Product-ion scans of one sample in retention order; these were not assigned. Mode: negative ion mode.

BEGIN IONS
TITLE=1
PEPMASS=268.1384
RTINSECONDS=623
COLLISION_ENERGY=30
59.016 30
61.990 100
98.956 11
126.061 56
END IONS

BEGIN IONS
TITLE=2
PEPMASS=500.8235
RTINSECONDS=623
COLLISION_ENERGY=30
119.950 29
146.965 23
422.851 20
464.822 52
464.856 31
464.874 21
482.810 11
482.839 100
END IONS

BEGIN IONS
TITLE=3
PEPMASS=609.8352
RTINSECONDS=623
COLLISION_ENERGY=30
265.144 36
506.829 100
END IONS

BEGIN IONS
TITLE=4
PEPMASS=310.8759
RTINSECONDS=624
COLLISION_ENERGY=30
61.988 8
183.016 15
188.943 7
274.881 100
END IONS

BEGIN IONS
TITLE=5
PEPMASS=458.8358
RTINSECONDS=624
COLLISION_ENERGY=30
61.989 12
374.845 20
378.799 8
378.816 14
378.852 18
396.861 51
422.806 9
422.863 100
440.815 32
440.836 15
END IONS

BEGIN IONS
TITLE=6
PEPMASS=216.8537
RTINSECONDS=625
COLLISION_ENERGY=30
59.014 66
61.991 49
85.007 50
116.928 85
127.027 14
137.024 65
154.916 15
173.990 35
199.848 100
199.857 46
END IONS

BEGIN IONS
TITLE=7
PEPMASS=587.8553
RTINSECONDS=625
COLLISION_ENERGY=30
146.965 5
422.872 13
466.854 35
466.871 40
551.787 5
551.813 16
551.844 100
569.823 21
569.843 5
569.868 16
END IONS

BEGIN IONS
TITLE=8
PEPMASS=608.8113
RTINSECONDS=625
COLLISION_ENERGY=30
248.972 26
248.990 26
447.873 35
528.828 58
533.157 58
572.769 100
572.810 60
572.848 40
572.864 60
590.864 20
END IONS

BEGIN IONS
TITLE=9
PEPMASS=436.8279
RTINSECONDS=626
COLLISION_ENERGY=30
59.014 23
146.966 22
302.929 40
318.898 38
318.920 22
362.887 23
362.908 23
374.831 23
400.839 100
418.834 50
END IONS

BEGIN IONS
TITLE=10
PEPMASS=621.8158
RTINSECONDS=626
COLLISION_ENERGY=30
146.967 58
248.986 11
444.836 15
527.837 47
585.796 50
585.812 25
585.830 100
END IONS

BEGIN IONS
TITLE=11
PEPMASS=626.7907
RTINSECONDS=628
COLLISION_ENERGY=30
61.989 15
440.865 13
487.848 14
507.843 14
523.842 29
525.796 15
572.871 15
590.805 100
590.849 12
608.792 16
END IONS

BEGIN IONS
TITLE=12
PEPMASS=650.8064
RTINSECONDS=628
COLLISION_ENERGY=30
146.962 10
446.884 22
526.854 18
529.833 43
547.808 19
547.843 25
614.849 26
614.887 26
632.817 100
632.871 13
END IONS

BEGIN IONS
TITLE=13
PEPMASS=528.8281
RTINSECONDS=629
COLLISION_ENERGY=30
146.966 87
425.826 50
425.858 72
448.890 35
466.886 53
492.778 40
492.855 54
492.913 100
510.806 34
510.899 51
END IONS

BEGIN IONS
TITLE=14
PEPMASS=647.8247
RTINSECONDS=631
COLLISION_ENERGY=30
146.967 18
497.799 31
526.844 100
544.824 41
544.849 26
567.797 26
611.749 19
629.779 34
629.820 66
629.867 19
END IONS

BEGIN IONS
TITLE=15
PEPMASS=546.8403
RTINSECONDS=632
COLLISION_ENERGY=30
146.965 100
425.852 24
427.844 11
443.858 40
461.864 11
466.863 11
484.807 12
510.828 36
528.835 26
528.860 27
END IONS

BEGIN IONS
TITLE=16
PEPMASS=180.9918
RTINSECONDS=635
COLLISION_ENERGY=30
41.999 28
59.014 100
79.955 39
80.917 39
96.980 64
153.035 54
END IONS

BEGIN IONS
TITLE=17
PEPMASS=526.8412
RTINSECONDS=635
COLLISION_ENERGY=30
61.990 51
146.969 23
265.149 42
377.883 38
423.845 66
423.865 27
446.825 68
490.878 100
508.851 29
508.903 44
END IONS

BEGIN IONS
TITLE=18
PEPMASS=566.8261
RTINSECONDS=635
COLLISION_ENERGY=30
61.992 8
146.966 13
362.887 10
380.931 31
445.835 90
463.854 57
548.851 100
END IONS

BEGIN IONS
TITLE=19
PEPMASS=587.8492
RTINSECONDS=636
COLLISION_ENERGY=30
146.964 22
466.875 100
484.797 19
488.880 17
551.804 29
551.826 34
551.857 31
569.805 13
569.840 36
569.885 20
END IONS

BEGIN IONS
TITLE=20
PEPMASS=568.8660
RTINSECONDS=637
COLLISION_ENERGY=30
146.964 13
400.840 8
403.872 32
447.851 16
447.878 11
465.868 100
465.891 42
483.793 12
532.834 12
568.865 8
END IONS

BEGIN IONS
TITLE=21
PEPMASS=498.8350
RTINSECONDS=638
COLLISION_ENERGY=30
146.970 11
248.975 100
318.879 14
418.810 19
422.854 16
422.870 34
440.876 20
444.837 33
462.823 11
480.820 17
END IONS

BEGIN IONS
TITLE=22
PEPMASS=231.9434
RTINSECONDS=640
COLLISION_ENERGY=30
61.989 100
END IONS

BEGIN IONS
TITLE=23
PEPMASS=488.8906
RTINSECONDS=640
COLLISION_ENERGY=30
59.015 100
60.995 78
61.993 20
146.965 15
385.892 49
385.931 49
END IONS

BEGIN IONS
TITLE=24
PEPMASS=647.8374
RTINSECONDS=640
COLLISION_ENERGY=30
146.965 11
466.870 48
526.841 100
526.864 51
611.853 16
629.797 11
629.828 100
END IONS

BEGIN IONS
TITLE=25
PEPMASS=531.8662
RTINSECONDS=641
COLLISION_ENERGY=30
61.989 26
146.967 100
224.225 19
224.833 19
225.761 16
225.959 16
226.157 19
229.169 16
428.905 21
428.955 43
END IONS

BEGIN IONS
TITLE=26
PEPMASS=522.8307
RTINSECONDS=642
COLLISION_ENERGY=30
121.941 27
146.968 38
361.887 26
383.852 27
400.857 28
403.865 49
442.861 100
442.908 50
444.844 36
460.833 30
END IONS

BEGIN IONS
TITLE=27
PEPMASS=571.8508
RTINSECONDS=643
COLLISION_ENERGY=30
116.928 29
146.967 78
248.975 93
265.147 31
316.923 27
422.869 40
424.859 32
468.859 100
468.875 48
535.863 36
END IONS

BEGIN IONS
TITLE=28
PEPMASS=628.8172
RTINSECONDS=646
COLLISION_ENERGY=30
146.966 71
422.862 50
440.859 25
491.917 26
507.848 37
525.841 80
574.833 72
592.792 100
592.832 62
592.888 85
END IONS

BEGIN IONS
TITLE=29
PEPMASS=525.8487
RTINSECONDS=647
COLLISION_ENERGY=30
61.984 8
146.964 11
378.848 8
422.842 11
422.863 100
440.870 15
449.863 17
467.062 8
489.912 19
507.836 12
END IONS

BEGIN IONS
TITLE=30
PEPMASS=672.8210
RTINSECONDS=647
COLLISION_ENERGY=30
146.966 33
466.883 6
466.901 6
484.801 29
507.838 7
551.834 14
551.858 31
553.908 20
569.855 100
636.851 22
END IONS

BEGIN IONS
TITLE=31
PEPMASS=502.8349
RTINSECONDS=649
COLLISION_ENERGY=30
61.988 16
146.967 100
404.894 22
421.879 14
422.873 25
466.828 28
466.870 43
484.783 12
484.809 17
484.838 17
END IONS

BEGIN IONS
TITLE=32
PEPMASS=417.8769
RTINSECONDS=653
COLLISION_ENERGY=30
59.014 5
61.988 30
116.929 6
119.948 5
121.945 10
146.966 100
274.896 4
316.891 5
318.887 13
381.854 4
END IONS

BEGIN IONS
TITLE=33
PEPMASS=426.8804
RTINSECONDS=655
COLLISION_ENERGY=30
59.015 66
61.988 36
116.930 13
146.968 26
265.154 19
276.887 15
330.087 28
330.360 22
390.890 100
408.961 25
END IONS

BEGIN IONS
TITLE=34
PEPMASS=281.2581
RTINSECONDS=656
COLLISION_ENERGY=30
41.996 12
57.977 11
59.015 26
61.989 100
79.959 17
126.059 16
177.907 31
185.158 25
218.976 35
239.102 36
END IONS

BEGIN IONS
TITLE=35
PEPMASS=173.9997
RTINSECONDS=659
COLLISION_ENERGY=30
61.989 96
77.969 5
114.938 62
137.938 100
155.945 8
END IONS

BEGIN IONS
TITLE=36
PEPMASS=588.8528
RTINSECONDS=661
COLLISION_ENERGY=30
61.991 23
400.861 25
423.857 35
441.869 26
467.875 41
468.861 27
485.806 46
552.840 100
552.886 40
570.874 20
END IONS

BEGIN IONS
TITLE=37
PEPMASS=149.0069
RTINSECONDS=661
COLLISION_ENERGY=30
59.016 13
61.988 100
66.005 27
END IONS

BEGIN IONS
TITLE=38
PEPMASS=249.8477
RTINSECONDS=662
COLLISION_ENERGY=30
249.983 100
250.149 4
END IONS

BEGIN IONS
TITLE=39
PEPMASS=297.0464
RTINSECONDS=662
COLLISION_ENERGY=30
42.000 6
59.013 22
61.988 100
118.991 31
149.009 80
260.933 91
264.993 31
END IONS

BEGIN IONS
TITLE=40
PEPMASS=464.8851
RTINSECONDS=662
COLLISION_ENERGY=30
61.987 15
127.973 15
146.966 14
317.892 49
318.895 15
361.898 100
361.917 23
384.866 16
446.877 63
446.943 12
END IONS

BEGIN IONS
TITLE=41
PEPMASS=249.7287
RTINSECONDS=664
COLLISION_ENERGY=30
249.984 100
END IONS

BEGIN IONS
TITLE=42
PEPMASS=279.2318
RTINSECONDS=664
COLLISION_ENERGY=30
59.013 10
61.989 59
80.968 40
96.951 26
96.962 26
116.961 29
154.918 33
198.913 100
242.906 14
END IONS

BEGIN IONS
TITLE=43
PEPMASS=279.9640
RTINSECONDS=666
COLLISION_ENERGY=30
61.988 100
135.972 4
176.894 32
194.906 23
END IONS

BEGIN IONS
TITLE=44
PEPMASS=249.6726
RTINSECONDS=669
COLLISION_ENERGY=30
61.988 100
END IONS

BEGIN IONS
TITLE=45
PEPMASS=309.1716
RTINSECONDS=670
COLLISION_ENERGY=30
59.014 5
61.988 4
96.959 10
309.168 100
END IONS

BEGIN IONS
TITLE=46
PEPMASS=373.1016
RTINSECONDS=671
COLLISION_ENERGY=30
59.015 100
61.988 27
91.023 10
188.943 20
204.911 10
271.004 18
291.046 18
319.076 59
346.100 7
END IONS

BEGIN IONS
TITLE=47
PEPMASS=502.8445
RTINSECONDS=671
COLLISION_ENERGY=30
61.988 16
116.926 21
146.967 100
END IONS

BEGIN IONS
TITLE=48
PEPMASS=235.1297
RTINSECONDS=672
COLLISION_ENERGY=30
61.988 17
80.965 33
116.926 24
164.049 37
198.895 51
198.908 51
205.118 42
207.144 20
216.920 21
220.149 100
END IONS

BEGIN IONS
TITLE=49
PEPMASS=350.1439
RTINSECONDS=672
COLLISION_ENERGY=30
96.962 8
265.148 100
266.151 7
320.171 4
END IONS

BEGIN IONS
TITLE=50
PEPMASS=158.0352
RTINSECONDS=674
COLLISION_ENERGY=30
41.999 5
61.989 100
99.927 7
116.931 11
125.925 4
END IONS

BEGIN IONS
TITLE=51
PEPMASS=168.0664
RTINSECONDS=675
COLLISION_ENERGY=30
42.001 31
45.994 27
61.990 100
69.001 20
79.022 28
108.024 8
123.012 57
132.867 64
153.013 39
END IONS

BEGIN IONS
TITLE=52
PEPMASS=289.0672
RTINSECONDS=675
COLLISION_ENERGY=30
41.999 14
59.014 19
61.988 65
66.015 15
116.928 34
118.936 14
123.043 14
188.945 100
245.074 10
252.871 40
END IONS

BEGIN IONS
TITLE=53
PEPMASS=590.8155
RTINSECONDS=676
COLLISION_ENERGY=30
116.918 11
146.963 42
402.853 100
420.866 10
424.841 21
487.851 66
END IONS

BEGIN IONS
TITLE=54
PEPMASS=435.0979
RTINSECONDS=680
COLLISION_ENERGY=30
59.013 19
61.988 17
146.965 16
225.960 15
228.771 10
265.147 100
310.876 13
318.888 14
350.128 33
362.894 22
END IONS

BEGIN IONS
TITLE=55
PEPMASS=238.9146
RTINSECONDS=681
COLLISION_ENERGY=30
74.991 13
116.928 31
141.926 7
142.924 18
149.011 19
176.893 27
194.907 20
206.995 7
207.044 14
223.026 100
END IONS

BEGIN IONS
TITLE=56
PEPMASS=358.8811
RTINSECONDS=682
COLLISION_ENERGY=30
59.014 24
61.988 100
194.909 13
259.914 28
259.930 17
274.884 5
292.894 11
340.867 6
END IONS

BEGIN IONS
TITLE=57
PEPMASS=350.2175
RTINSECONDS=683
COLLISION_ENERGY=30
96.961 9
265.148 100
266.149 4
END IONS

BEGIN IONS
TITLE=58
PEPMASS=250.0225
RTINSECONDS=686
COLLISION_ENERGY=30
179.058 64
218.119 77
234.112 71
235.121 100
END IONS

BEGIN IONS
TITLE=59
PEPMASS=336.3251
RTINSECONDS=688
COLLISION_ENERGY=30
41.999 15
42.002 7
61.987 22
274.884 38
336.321 100
END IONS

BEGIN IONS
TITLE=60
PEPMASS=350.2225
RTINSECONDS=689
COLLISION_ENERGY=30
96.958 5
146.962 3
248.975 3
265.145 100
350.221 33
END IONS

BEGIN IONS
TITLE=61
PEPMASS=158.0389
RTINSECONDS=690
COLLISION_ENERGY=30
42.000 7
45.994 4
60.017 3
61.989 100
99.927 6
114.933 3
116.929 10
END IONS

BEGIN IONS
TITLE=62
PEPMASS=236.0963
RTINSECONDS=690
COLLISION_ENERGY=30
59.015 12
61.989 100
76.968 5
79.959 17
96.970 12
150.031 15
151.072 11
221.123 18
END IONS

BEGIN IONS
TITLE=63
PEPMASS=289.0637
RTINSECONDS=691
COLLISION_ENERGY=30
61.990 100
105.023 12
118.928 50
123.039 51
126.905 26
151.042 43
188.937 79
203.064 48
204.915 33
256.237 18
END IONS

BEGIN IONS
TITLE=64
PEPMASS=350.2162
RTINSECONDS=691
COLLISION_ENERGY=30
61.990 7
96.958 7
265.145 100
266.155 4
END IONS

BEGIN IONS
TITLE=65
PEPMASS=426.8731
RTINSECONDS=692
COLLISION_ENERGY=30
59.015 95
61.989 83
116.928 100
139.007 22
146.965 23
146.972 34
256.992 45
265.150 46
364.858 18
390.885 56
END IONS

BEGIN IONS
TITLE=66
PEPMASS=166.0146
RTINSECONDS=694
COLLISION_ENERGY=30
45.995 41
61.988 32
92.027 73
108.025 57
121.030 100
135.043 45
136.053 79
149.052 38
150.010 62
151.030 26
END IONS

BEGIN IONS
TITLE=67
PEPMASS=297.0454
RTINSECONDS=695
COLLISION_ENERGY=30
59.014 33
61.989 33
115.038 19
134.985 20
149.008 74
180.031 12
183.014 46
260.935 21
264.982 100
281.014 97
END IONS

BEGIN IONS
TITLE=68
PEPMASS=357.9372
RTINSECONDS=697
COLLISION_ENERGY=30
61.989 100
258.923 48
END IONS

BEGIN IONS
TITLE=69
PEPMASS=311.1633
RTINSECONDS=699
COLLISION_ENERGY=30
59.014 4
61.988 3
149.015 2
183.011 17
188.934 4
225.069 4
232.925 5
274.880 19
274.906 8
311.168 100
END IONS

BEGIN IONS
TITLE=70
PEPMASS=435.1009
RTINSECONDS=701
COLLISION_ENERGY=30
59.015 4
61.988 9
146.968 38
265.149 100
310.884 10
346.864 4
350.122 16
362.892 5
END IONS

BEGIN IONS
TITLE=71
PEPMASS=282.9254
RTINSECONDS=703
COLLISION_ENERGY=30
59.015 30
61.989 54
85.028 35
95.950 33
116.930 33
142.918 35
164.038 25
178.982 78
220.881 29
248.979 100
END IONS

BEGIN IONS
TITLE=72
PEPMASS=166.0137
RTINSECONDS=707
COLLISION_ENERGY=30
45.994 62
66.003 26
74.991 25
92.027 51
108.022 46
121.030 50
123.042 19
136.055 100
150.010 41
151.030 46
END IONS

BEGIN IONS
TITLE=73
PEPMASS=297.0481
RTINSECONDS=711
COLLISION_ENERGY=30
59.016 31
61.988 22
126.906 28
134.030 24
149.011 39
177.894 27
184.022 22
264.984 100
281.011 34
297.044 35
END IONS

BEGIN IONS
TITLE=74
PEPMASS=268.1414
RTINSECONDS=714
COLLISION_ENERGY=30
59.014 32
61.989 100
78.960 49
84.050 15
98.959 66
126.056 74
143.003 40
171.136 14
184.025 67
268.143 72
END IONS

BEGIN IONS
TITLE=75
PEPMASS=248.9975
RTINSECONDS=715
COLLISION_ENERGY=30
248.980 100
END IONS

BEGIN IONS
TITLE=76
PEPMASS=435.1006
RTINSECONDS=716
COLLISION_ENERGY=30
59.013 4
61.990 8
146.964 49
265.148 100
310.886 9
350.118 10
350.133 3
END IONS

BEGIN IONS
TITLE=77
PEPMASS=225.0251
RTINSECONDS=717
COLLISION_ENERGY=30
41.997 5
59.014 100
61.989 38
140.001 6
140.997 16
141.039 12
149.012 34
153.127 63
153.141 10
END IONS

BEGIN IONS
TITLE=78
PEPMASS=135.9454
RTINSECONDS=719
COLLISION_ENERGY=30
61.989 56
65.016 17
65.998 9
66.010 33
77.971 8
80.964 11
93.032 21
105.962 15
109.943 100
118.031 10
END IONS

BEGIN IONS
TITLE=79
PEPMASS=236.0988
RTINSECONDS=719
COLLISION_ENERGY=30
59.013 13
61.987 100
79.957 28
116.938 28
119.014 16
120.058 8
136.054 9
151.078 34
221.117 28
221.153 6
END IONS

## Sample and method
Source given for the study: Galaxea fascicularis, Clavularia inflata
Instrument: ABI Sciex 6600 TripleTOF
Sample: material: whole coral holobiont; time: 72 h; treatment: heat stress (33 °C); method: HILIC, negative mode; chromatography: HILIC; ACQUITY UPLC BEH Amide (100 x 2.1mm,1.7um)
Title: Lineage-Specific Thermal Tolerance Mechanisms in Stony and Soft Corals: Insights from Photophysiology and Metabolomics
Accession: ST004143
